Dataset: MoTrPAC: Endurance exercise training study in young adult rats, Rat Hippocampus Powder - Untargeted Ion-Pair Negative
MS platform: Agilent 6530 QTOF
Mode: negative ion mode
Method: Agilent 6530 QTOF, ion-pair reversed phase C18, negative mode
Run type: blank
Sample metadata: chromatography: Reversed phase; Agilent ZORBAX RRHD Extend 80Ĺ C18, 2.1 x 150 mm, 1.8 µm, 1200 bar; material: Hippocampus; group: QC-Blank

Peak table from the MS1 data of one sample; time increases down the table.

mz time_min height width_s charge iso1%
339.300 0.14 9.7e2 16 - -
352.946 0.16 1.3e3 38 - -
698.938 0.16 1.3e3 19 - -
390.142 0.16 7.5e2 10 - -
658.939 0.17 1.7e3 6 - -
650.849 0.17 1.1e3 10 - -
736.897 0.17 8.8e2 10 - -
554.883 0.19 1.2e3 9 - -
412.933 0.19 9.3e2 7 - -
636.896 0.21 1.2e3 8 - -
562.974 0.21 1.2e3 4 - -
754.860 0.21 1.2e3 9 - -
512.933 0.21 1.0e3 9 - -
350.949 0.21 9.8e2 8 - -
346.296 0.21 7.6e2 25 - -
614.978 0.22 1.0e3 12 - -
724.946 0.24 8.7e2 7 - -
470.881 0.25 9.6e2 20 - -
678.958 0.25 9.4e2 25 - -
726.845 0.29 7.9e2 16 - -
740.935 0.30 1.1e3 8 - -
494.933 0.32 1.3e3 15 - -
464.983 0.32 1.2e3 27 - -
119.035 0.34 1.4e3 13 - -
408.981 0.34 1.2e3 7 - -
396.978 0.34 9.3e2 13 - -
590.941 0.35 9.5e2 10 - -
526.904 0.35 8.6e2 12 - -
838.954 0.37 7.4e2 6 - -
716.940 0.39 1.0e3 9 - -
708.884 0.39 8.3e2 9 - -
176.988 0.40 1.2e3 25 - -
512.928 0.40 1.0e3 10 - -
116.973 0.40 9.0e2 20 - -
642.950 0.40 8.1e2 17 - -
496.925 0.40 7.8e2 10 - -
414.934 0.42 9.3e2 8 - -
442.965 0.42 9.1e2 9 - -
572.946 0.44 1.3e3 18 - -
604.971 0.44 1.2e3 8 - -
545.015 0.44 1.1e3 10 - -
560.953 0.44 9.6e2 14 - -
722.960 0.44 8.7e2 10 - -
704.977 0.44 8.2e2 16 - -
614.918 0.45 1.5e3 7 - -
660.919 0.45 9.8e2 12 - -
517.955 0.45 9.6e2 25 - -
382.984 0.45 9.1e2 5 - -
730.925 0.45 8.5e2 10 - -
658.940 0.47 1.9e3 30 - -
716.928 0.47 1.6e3 26 - -
612.910 0.47 1.3e3 17 - -
710.883 0.47 1.2e3 28 - -
652.908 0.47 1.2e3 28 - -
834.904 0.47 8.0e2 9 - -
417.982 0.47 7.6e2 7 - -
558.960 0.49 1.8e3 12 - -
636.896 0.49 1.2e3 6 - -
756.944 0.49 1.2e3 33 - -
650.846 0.49 8.5e2 11 - -
350.948 0.49 8.0e2 13 - -
674.945 0.50 1.2e3 15 - -
776.909 0.50 1.2e3 22 - -
640.958 0.50 9.8e2 9 - -
826.816 0.50 7.4e2 16 - -
454.927 0.52 9.8e2 14 - -
620.926 0.52 8.3e2 17 - -
599.959 0.52 7.6e2 9 - -
634.886 0.54 1.5e3 11 1 50
476.960 0.54 1.3e3 6 - -
714.956 0.54 1.1e3 27 - -
630.881 0.54 8.7e2 28 - -
576.937 0.55 1.9e3 42 - -
478.982 0.55 1.2e3 5 - -
700.921 0.55 1.2e3 12 - -
532.917 0.55 1.0e3 18 - -
734.892 0.55 8.5e2 12 - -
656.954 0.57 1.7e3 19 - -
638.964 0.57 1.6e3 14 - -
578.928 0.57 1.1e3 16 - -
632.955 0.57 9.9e2 24 - -
469.026 0.57 8.3e2 9 - -
738.945 0.57 8.1e2 16 - -
614.925 0.59 1.3e3 6 - -
650.929 0.59 1.3e3 12 - -
752.860 0.59 1.1e3 12 - -
718.911 0.59 8.2e2 7 - -
412.936 0.59 7.9e2 5 - -
370.915 0.60 9.7e2 25 - -
476.963 0.62 1.5e3 15 - -
554.879 0.62 1.1e3 24 - -
722.953 0.62 1.0e3 9 - -
545.008 0.62 8.8e2 9 - -
712.891 0.62 7.4e2 10 - -
692.913 0.64 1.5e3 11 - -
708.873 0.64 8.3e2 11 - -
798.932 0.64 8.2e2 24 - -
612.906 0.65 1.2e3 7 - -
736.895 0.67 1.2e3 11 - -
499.986 0.67 9.1e2 6 - -
1062.017 0.67 7.7e2 19 - -
574.958 0.69 1.7e3 8 - -
492.951 0.69 1.5e3 14 - -
626.883 0.69 8.0e2 12 - -
442.970 0.70 1.2e3 19 - -
535.911 0.70 7.5e2 14 - -
616.922 0.72 1.7e3 10 - -
698.948 0.72 1.1e3 9 - -
502.993 0.72 9.5e2 8 - -
654.935 0.72 8.8e2 15 - -
732.929 0.72 8.6e2 13 1 49
494.932 0.74 1.2e3 7 - -
530.917 0.74 9.8e2 11 - -
696.984 0.74 7.7e2 14 - -
632.886 0.75 1.3e3 12 1 49
694.908 0.75 1.3e3 24 - -
546.869 0.75 1.2e3 5 - -
678.965 0.75 1.1e3 4 - -
734.917 0.75 1.1e3 20 - -
696.914 0.75 8.7e2 13 - -
511.938 0.75 7.5e2 5 - -
558.960 0.77 1.7e3 16 - -
628.877 0.77 1.2e3 19 - -
774.921 0.77 1.2e3 8 - -
368.915 0.79 1.0e3 14 - -
528.903 0.79 8.8e2 13 - -
564.958 0.79 7.9e2 8 - -
634.905 0.80 1.1e3 8 - -
399.321 0.80 8.4e2 12 - -
499.987 0.80 7.4e2 12 - -
428.934 0.82 9.3e2 11 - -
582.954 0.82 7.4e2 15 - -
656.949 0.84 1.3e3 21 - -
374.929 0.84 1.1e3 13 - -
716.932 0.84 9.4e2 12 - -
576.934 0.85 1.6e3 8 - -
722.957 0.85 9.3e2 10 - -
517.956 0.85 8.2e2 18 - -
676.935 0.85 7.8e2 10 - -
782.931 0.85 7.7e2 14 - -
752.902 0.85 7.4e2 8 - -
636.883 0.87 1.1e3 12 - -
524.973 0.87 7.6e2 6 - -
758.859 0.87 7.4e2 7 - -
674.942 0.89 1.8e3 14 - -
690.913 0.89 8.0e2 8 - -
716.922 0.89 7.7e2 9 - -
612.903 0.90 1.3e3 17 - -
614.917 0.90 1.2e3 12 - -
520.958 0.90 8.1e2 20 - -
664.966 0.90 8.1e2 13 - -
734.902 0.92 1.1e3 19 - -
632.881 0.92 1.0e3 8 - -
608.906 0.92 8.9e2 11 - -
620.930 0.92 8.9e2 6 - -
774.910 0.92 8.0e2 6 - -
552.886 0.94 1.7e3 10 - -
658.929 0.94 1.2e3 19 - -
216.854 0.94 1.2e3 11 - -
634.884 0.95 1.3e3 7 - -
470.883 0.95 8.7e2 9 - -
738.957 0.95 7.8e2 10 - -
450.915 0.97 1.1e3 11 - -
512.934 0.99 1.0e3 32 - -
464.985 0.99 9.0e2 8 - -
640.956 1.00 1.3e3 20 - -
524.972 1.02 1.8e3 4 - -
638.970 1.04 1.9e3 6 - -
778.977 1.04 1.7e3 8 - -
918.965 1.07 2.1e3 5 - -
965.978 1.07 1.9e3 6 - -
1156.950 1.07 1.8e3 5 - -
702.922 1.07 1.6e3 11 - -
568.974 1.09 2.0e3 7 - -
1050.944 1.09 2.0e3 6 - -
935.965 1.09 1.9e3 5 - -
904.945 1.09 1.9e3 12 - -
1028.937 1.09 1.9e3 6 - -
127.000 1.09 1.8e3 6 - -
846.952 1.09 1.8e3 4 - -
822.944 1.09 1.7e3 8 - -
994.940 1.09 1.6e3 6 - -
506.005 1.10 1.4e3 11 - -
538.998 1.12 2.0e3 8 - -
700.927 1.12 1.6e3 7 - -
400.978 1.12 1.3e3 8 - -
682.960 1.12 1.2e3 4 - -
540.972 1.14 1.8e3 8 - -
982.994 1.14 1.5e3 12 - -
492.943 1.14 1.1e3 6 - -
582.954 1.14 7.6e2 7 - -
574.952 1.15 1.8e3 9 - -
533.029 1.15 1.1e3 6 - -
560.943 1.15 7.9e2 6 - -
558.959 1.17 1.7e3 7 - -
255.233 1.17 1.6e3 21 - -
532.917 1.17 1.5e3 6 - -
374.928 1.17 1.4e3 13 - -
612.903 1.17 1.1e3 6 - -
540.926 1.17 8.5e2 6 - -
458.965 1.17 8.0e2 8 - -
416.979 1.19 2.0e3 8 - -
392.964 1.19 2.0e3 8 - -
216.854 1.19 1.9e3 7 - -
554.883 1.19 1.0e3 7 - -
955.972 1.19 1.0e3 8 - -
650.932 1.19 1.0e3 6 - -
390.965 1.19 7.6e2 14 - -
556.971 1.20 2.0e3 9 - -
576.939 1.20 2.0e3 9 - -
658.939 1.20 1.4e3 7 - -
610.904 1.20 1.4e3 5 - -
536.914 1.20 1.1e3 9 - -
117.929 1.20 1.1e3 6 - -
399.323 1.20 9.7e2 9 - -
534.920 1.22 1.3e3 7 - -
528.902 1.22 7.9e2 7 - -
283.264 1.24 1.3e3 11 - -
352.948 1.24 1.3e3 11 - -
452.910 1.24 1.1e3 9 - -
450.916 1.24 9.3e2 7 - -
636.877 1.24 8.1e2 8 - -
448.898 1.25 1.0e3 6 - -
339.302 1.25 7.5e2 9 - -
548.858 1.27 8.3e2 8 - -
530.897 1.29 7.9e2 9 - -
159.939 1.34 1.3e3 9 - -
982.023 1.37 8.8e2 22 - -
656.951 1.39 1.2e3 4 - -
466.971 1.39 1.0e3 7 - -
484.970 1.42 1.3e3 4 - -
611.145 1.42 1.2e3 9 - -
436.947 1.42 1.1e3 19 - -
528.905 1.42 9.9e2 16 - -
100.934 1.42 9.3e2 8 - -
472.145 1.42 8.9e2 8 - -
628.989 1.42 8.8e2 16 - -
409.039 1.42 8.5e2 8 - -
346.295 1.42 8.4e2 7 - -
540.972 1.44 1.8e3 9 - -
482.980 1.44 1.8e3 9 - -
477.982 1.44 1.5e3 6 - -
132.923 1.44 1.5e3 6 - -
644.982 1.44 1.4e3 7 - -
650.931 1.44 1.3e3 13 - -
614.984 1.44 1.2e3 13 - -
694.901 1.44 1.2e3 8 - -
676.941 1.44 1.2e3 23 - -
214.181 1.44 1.1e3 8 - -
627.011 1.44 1.1e3 4 - -
798.938 1.44 1.1e3 6 - -
450.917 1.44 1.1e3 12 - -
542.962 1.44 1.1e3 6 - -
596.943 1.44 1.1e3 6 - -
834.904 1.44 1.0e3 7 - -
660.949 1.44 1.0e3 6 - -
538.918 1.44 9.2e2 11 - -
368.921 1.44 9.1e2 9 - -
454.173 1.44 9.1e2 13 - -
630.863 1.44 8.7e2 7 - -
390.141 1.44 8.6e2 5 - -
517.960 1.44 8.4e2 8 - -
61.989 1.44 8.3e2 6 - -
372.170 1.44 8.3e2 13 - -
368.155 1.44 7.6e2 7 - -
702.917 1.44 7.5e2 8 - -
370.909 1.44 7.4e2 7 - -
662.987 1.45 1.9e3 9 - -
492.943 1.45 1.5e3 9 - -
457.999 1.45 1.1e3 11 - -
296.184 1.45 9.9e2 8 - -
412.934 1.45 9.8e2 11 - -
634.938 1.45 9.3e2 9 - -
604.972 1.45 9.2e2 11 - -
305.023 1.45 9.0e2 7 - -
590.953 1.45 8.6e2 8 - -
410.940 1.45 8.2e2 18 - -
403.021 1.45 7.7e2 10 - -
318.975 1.47 8.4e2 14 - -
428.932 1.47 8.1e2 6 - -
443.965 1.47 7.5e2 6 - -
550.891 1.49 1.6e3 8 - -
780.952 1.49 1.1e3 10 - -
722.963 1.49 1.0e3 17 - -
600.954 1.50 1.8e3 50 - -
738.957 1.50 1.2e3 4 - -
736.912 1.50 1.0e3 10 - -
524.977 1.50 9.7e2 22 - -
776.914 1.50 9.6e2 14 - -
499.986 1.50 9.0e2 13 - -
726.842 1.50 8.2e2 11 - -
721.977 1.50 8.0e2 13 - -
534.915 1.52 1.8e3 8 - -
782.932 1.52 8.5e2 16 - -
732.928 1.54 1.6e3 12 - -
798.953 1.54 1.1e3 12 - -
790.887 1.55 9.6e2 13 - -
814.931 1.55 8.3e2 13 - -
858.919 1.55 7.4e2 19 - -
796.879 1.57 9.9e2 9 - -
568.928 1.57 7.8e2 15 - -
575.955 1.57 7.5e2 9 - -
590.939 1.59 9.6e2 8 - -
712.871 1.59 7.9e2 12 - -
734.925 1.60 1.8e3 12 - -
694.913 1.60 1.2e3 7 - -
838.949 1.60 9.4e2 17 - -
636.968 1.60 8.6e2 7 - -
702.931 1.60 7.8e2 6 - -
517.957 1.64 1.1e3 38 - -
646.990 1.64 8.6e2 6 - -
468.884 1.65 1.3e3 87 - -
772.909 1.65 1.1e3 12 - -
538.925 1.65 9.5e2 6 - -
834.905 1.67 7.6e2 10 - -
536.909 1.69 1.3e3 24 - -
645.992 1.69 8.6e2 13 - -
812.845 1.69 8.2e2 10 - -
236.971 1.70 1.9e3 35 - -
450.922 1.70 1.6e3 24 - -
440.968 1.70 1.5e3 32 - -
644.979 1.70 1.5e3 6 - -
554.882 1.70 1.0e3 17 - -
460.949 1.70 9.5e2 8 - -
296.898 1.70 9.3e2 16 - -
511.013 1.70 8.0e2 10 - -
571.939 1.70 7.8e2 11 - -
838.935 1.70 7.8e2 16 - -
564.981 1.72 1.5e3 8 - -
334.977 1.72 1.3e3 27 - -
660.937 1.72 1.3e3 10 - -
642.962 1.72 1.2e3 17 - -
706.952 1.72 9.1e2 10 - -
646.846 1.72 7.5e2 16 - -
316.979 1.74 2.0e3 46 - -
798.952 1.74 1.3e3 10 - -
540.965 1.74 1.2e3 13 - -
669.004 1.74 1.1e3 32 - -
218.006 1.74 1.0e3 13 - -
540.929 1.74 8.9e2 23 - -
732.833 1.74 8.7e2 13 - -
814.850 1.74 8.4e2 11 - -
620.923 1.74 7.8e2 14 - -
792.882 1.75 1.5e3 42 - -
452.915 1.75 1.3e3 33 - -
750.903 1.75 1.1e3 17 - -
496.933 1.75 1.1e3 18 - -
560.959 1.75 1.1e3 11 - -
955.967 1.75 1.0e3 16 - -
529.916 1.75 9.0e2 21 - -
826.986 1.75 8.9e2 15 - -
552.945 1.75 8.8e2 28 - -
563.989 1.75 8.5e2 7 - -
709.017 1.75 8.5e2 19 - -
635.890 1.75 8.1e2 24 - -
611.914 1.75 7.8e2 16 - -
840.945 1.75 7.8e2 11 - -
436.075 1.75 7.6e2 16 - -
974.914 1.75 7.5e2 22 - -
617.921 1.75 7.4e2 8 - -
659.926 1.75 7.4e2 7 - -
734.914 1.77 1.6e3 10 - -
528.901 1.77 1.3e3 31 - -
61.989 1.77 1.2e3 22 - -
410.941 1.77 1.1e3 10 - -
646.980 1.77 1.1e3 6 - -
758.935 1.77 9.0e2 8 - -
732.852 1.77 9.0e2 11 - -
676.883 1.77 8.8e2 11 - -
736.923 1.77 8.7e2 14 - -
657.962 1.77 8.3e2 6 - -
652.925 1.79 1.8e3 64 - -
530.899 1.79 1.7e3 5 - -
612.904 1.79 1.6e3 26 - -
774.919 1.79 1.5e3 23 - -
470.881 1.79 1.4e3 29 - -
790.887 1.79 1.1e3 8 - -
892.847 1.79 9.6e2 9 - -
704.972 1.79 9.1e2 27 - -
546.868 1.79 8.7e2 36 - -
418.932 1.79 7.7e2 9 - -
618.917 1.80 1.8e3 16 - -
318.975 1.80 1.3e3 11 - -
700.922 1.80 1.3e3 27 - -
581.987 1.80 1.0e3 28 - -
878.881 1.80 9.8e2 16 - -
711.886 1.80 9.1e2 4 - -
764.955 1.80 8.4e2 18 - -
812.855 1.80 7.6e2 9 - -
750.813 1.80 7.4e2 7 - -
630.870 1.82 1.4e3 35 - -
622.976 1.82 1.3e3 33 - -
650.854 1.82 1.1e3 7 - -
780.924 1.82 1.1e3 18 - -
810.847 1.82 1.0e3 10 - -
223.020 1.82 9.6e2 18 - -
896.939 1.82 9.2e2 10 - -
832.917 1.82 8.6e2 5 - -
834.914 1.82 7.9e2 9 - -
593.946 1.82 7.8e2 41 - -
